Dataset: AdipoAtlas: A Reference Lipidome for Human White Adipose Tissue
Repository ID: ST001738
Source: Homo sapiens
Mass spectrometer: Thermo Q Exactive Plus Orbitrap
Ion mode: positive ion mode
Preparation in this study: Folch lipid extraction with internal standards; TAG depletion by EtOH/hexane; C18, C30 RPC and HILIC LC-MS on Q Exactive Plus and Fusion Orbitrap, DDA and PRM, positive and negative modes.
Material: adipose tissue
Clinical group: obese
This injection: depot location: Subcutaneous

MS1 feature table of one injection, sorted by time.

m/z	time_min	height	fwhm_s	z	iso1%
154.098	12.09	2.9e6	6	-	-
181.029	12.09	1.9e6	2	-	-
199.999	12.09	1.3e6	2	-	-
211.013	12.09	1.2e6	2	-	-
159.970	12.09	1.1e6	2	-	-
272.162	12.09	1.1e6	2	-	-
230.140	12.09	9.6e5	4	-	-
270.146	12.09	8.0e5	4	-	-
158.013	12.09	7.4e5	2	-	-
225.135	12.09	6.8e5	4	-	-
228.125	12.09	6.4e5	8	-	-
202.994	12.09	6.1e5	8	-	-
284.162	12.09	6.0e5	2	-	-
175.985	12.09	5.8e5	2	-	-
246.146	12.09	5.6e5	4	-	-
297.157	12.09	5.4e5	3	-	-
191.104	12.09	5.1e5	4	-	-
158.973	12.09	5.0e5	2	-	-
268.131	12.09	4.6e5	4	-	-
246.135	12.09	4.4e5	4	-	-
156.077	12.11	1.5e6	176	1	7
214.095	12.11	6.4e5	23	-	-
214.084	12.11	5.5e5	9	-	-
200.997	12.13	2.8e6	6	-	-
157.975	12.13	2.2e6	4	-	-
162.113	12.13	8.2e5	4	-	-
186.996	12.13	8.1e5	5	-	-
158.013	12.13	5.7e5	4	-	-
200.005	12.13	5.3e5	6	-	-
180.895	12.13	6.4e5	4	-	-
181.029	12.15	1.6e6	5	-	-
199.999	12.15	9.8e5	4	-	-
159.970	12.15	8.5e5	4	-	-
211.013	12.15	8.0e5	5	-	-
181.109	12.16	3.5e6	3	1	8
152.118	12.16	3.3e6	3	1	10
202.109	12.16	3.1e6	4	-	-
158.093	12.16	2.9e6	3	1	7
231.135	12.16	2.7e6	2	1	15
150.103	12.16	2.7e6	2	-	-
